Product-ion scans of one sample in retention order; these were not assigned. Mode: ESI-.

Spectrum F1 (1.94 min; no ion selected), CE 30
59.0126  0.043; 74.0256  0.026; 102.0557  0.695; 103.0568  0.034; 128.0347  0.371; 129.0293  0.029; 146.0462  1.000; 147.0481  0.059; 168.0313  0.065; 183.9932  0.081; 293.0945  0.030; 331.0354  0.031; 369.0109  0.061; 390.9905  0.060; 406.9660  0.065; 408.9770  0.027

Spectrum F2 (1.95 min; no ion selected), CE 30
59.0157  0.043; 102.0554  0.804; 103.0609  0.043; 128.0359  0.454; 129.0407  0.021; 132.0300  0.052; 146.0461  1.000; 147.0528  0.064; 168.0311  0.068; 184.0001  0.102; 293.0965  0.064; 331.0391  0.034; 353.0179  0.034; 369.0109  0.055; 391.0025  0.064; 406.9734  0.072; 408.9467  0.026

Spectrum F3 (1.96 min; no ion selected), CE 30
59.0163  0.059; 100.0374  0.024; 102.0563  0.950; 103.0553  0.063; 128.0358  0.502; 129.0391  0.024; 132.0285  0.054; 146.0467  1.000; 147.0493  0.063; 168.0314  0.063; 184.0043  0.102; 185.9976  0.034; 293.0981  0.054; 331.0555  0.024; 368.9999  0.073; 390.9920  0.052; 406.9820  0.044; 538.0391  0.024

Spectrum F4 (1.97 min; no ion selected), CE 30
59.0158  0.034; 88.0423  0.039; 102.0560  0.774; 103.0548  0.054; 115.0030  0.024; 128.0337  0.472; 132.0300  0.131; 146.0459  1.000; 147.0420  0.039; 152.9944  0.034; 168.0229  0.108; 184.0062  0.107; 293.1008  0.063; 331.0642  0.024; 333.0655  0.036; 353.0353  0.029; 368.9997  0.063; 375.0024  0.024; 390.9923  0.044; 392.9601  0.029; 406.9601  0.086; 408.9719  0.024

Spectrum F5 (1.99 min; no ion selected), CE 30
59.0113  0.049; 71.0121  0.037; 78.9570  0.025; 88.0428  0.043; 102.0567  0.895; 103.0546  0.031; 110.0245  0.031; 128.0325  0.435; 132.0323  0.191; 146.0463  1.000; 147.0470  0.056; 152.9974  0.037; 168.0328  0.111; 183.9996  0.191; 244.0130  0.025; 293.1039  0.037; 331.0535  0.032; 333.0591  0.123; 353.0384  0.025; 369.0038  0.062; 376.0927  0.031; 376.9945  0.025; 390.9959  0.086; 392.9763  0.034; 406.9845  0.056; 576.0032  0.025

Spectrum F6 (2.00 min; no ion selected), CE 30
59.0134  0.089; 88.0431  0.062; 96.9666  0.021; 102.0550  0.836; 103.0610  0.082; 104.0536  0.027; 110.0302  0.021; 115.0069  0.027; 118.9224  0.021; 128.0332  0.492; 129.0397  0.048; 130.0970  0.027; 132.0276  0.171; 146.0451  1.000; 147.0503  0.055; 153.0016  0.100; 168.0226  0.123; 182.0250  0.021; 184.0078  0.172; 186.0042  0.021; 219.9621  0.027; 331.0592  0.027; 333.0585  0.253; 369.0125  0.048; 376.9993  0.027; 390.9955  0.062; 406.9686  0.075; 408.9861  0.027

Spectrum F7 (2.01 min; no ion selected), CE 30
59.0115  0.065; 70.9457  0.022; 72.9439  0.029; 74.0328  0.022; 88.0388  0.042; 94.9262  0.022; 100.0400  0.043; 102.0557  0.834; 103.0592  0.087; 115.0030  0.036; 118.9158  0.036; 128.0345  0.537; 129.0343  0.036; 132.0344  0.123; 146.0464  1.000; 147.0420  0.060; 152.9887  0.108; 168.0201  0.159; 173.0229  0.029; 183.9957  0.154; 241.0063  0.058; 293.1010  0.036; 333.0605  0.333; 334.0493  0.036; 353.0342  0.029; 369.0062  0.087; 390.9989  0.058; 406.9626  0.072

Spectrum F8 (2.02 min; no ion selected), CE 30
59.0138  0.068; 71.0101  0.034; 74.0219  0.020; 78.9564  0.034; 88.0385  0.034; 102.0551  0.858; 103.0619  0.055; 103.2758  0.020; 118.9145  0.020; 128.0350  0.450; 129.0489  0.021; 130.0305  0.020; 130.0885  0.020; 132.0290  0.068; 146.0451  1.000; 147.0457  0.089; 152.9929  0.162; 156.9799  0.027; 168.0241  0.116; 171.0094  0.034; 183.9922  0.123; 241.0128  0.136; 331.0531  0.041; 333.0560  0.341; 334.0547  0.055; 368.9935  0.041; 390.9841  0.095; 406.9668  0.082

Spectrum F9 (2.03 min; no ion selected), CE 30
59.0147  0.146; 78.9559  0.040; 102.0566  1.000; 103.0565  0.049; 118.9263  0.032; 128.0364  0.510; 132.0305  0.121; 146.0466  0.977; 147.0519  0.105; 148.0470  0.032; 152.9933  0.114; 168.0251  0.134; 184.0014  0.194; 241.0161  0.073; 244.0158  0.038; 293.0828  0.050; 315.0792  0.032; 333.0606  0.267; 334.0638  0.057; 337.0587  0.032; 353.0176  0.049; 369.0007  0.081; 375.0202  0.040; 390.9790  0.057; 406.9651  0.089; 408.9507  0.040; 575.9910  0.032; 613.9724  0.032

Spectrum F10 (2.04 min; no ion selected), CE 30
59.0165  0.117; 70.9464  0.022; 71.0133  0.022; 78.9600  0.022; 85.0346  0.022; 88.0366  0.037; 94.9193  0.022; 102.0565  0.828; 103.0651  0.037; 115.0011  0.022; 128.0343  0.448; 129.0321  0.037; 132.0308  0.073; 146.0463  1.000; 147.0471  0.036; 152.9956  0.073; 168.0276  0.117; 184.0017  0.218; 185.9961  0.029; 241.0145  0.059; 241.9562  0.022; 243.9896  0.022; 333.0516  0.287; 369.0097  0.044; 375.0241  0.037; 390.9902  0.081; 406.9755  0.066; 554.0176  0.029

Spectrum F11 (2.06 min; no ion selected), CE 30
59.0140  0.132; 86.0587  0.029; 88.0423  0.039; 89.0283  0.029; 102.0548  0.851; 112.9807  0.029; 115.0011  0.039; 116.9317  0.029; 118.9180  0.029; 128.0351  0.559; 129.0352  0.029; 132.0238  0.101; 146.0440  1.000; 147.0474  0.087; 152.9948  0.219; 157.7634  0.029; 168.0250  0.184; 184.0016  0.329; 185.9935  0.029; 241.0074  0.075; 241.0377  0.029; 257.9329  0.048; 333.0642  0.377; 334.0515  0.048; 368.9937  0.087; 390.9859  0.077; 392.9666  0.058; 406.9649  0.048

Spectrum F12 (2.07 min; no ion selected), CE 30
59.0155  0.200; 74.0276  0.038; 78.9592  0.050; 88.0413  0.050; 100.0402  0.070; 102.0575  1.000; 103.0609  0.062; 118.9230  0.062; 128.0346  0.663; 132.0321  0.083; 142.9745  0.038; 146.0449  0.967; 147.0511  0.062; 147.1747  0.038; 152.0488  0.038; 152.9957  0.100; 168.0239  0.188; 184.0070  0.288; 185.9925  0.058; 217.0091  0.075; 241.0103  0.125; 244.0124  0.062; 333.0522  0.188; 334.0576  0.075; 369.0067  0.125; 375.0223  0.050; 391.0099  0.062; 406.9672  0.200

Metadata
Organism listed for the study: Drosophila melanogaster
Acquired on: Waters Xevo QTofMS
This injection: organism: Drosophila melanogaster; straine: w1118; sex: male; genotype: lipt2-/; age: 7 days
Study: Metabolomic analysis of lipt2 mutants in drosophila melanogaster
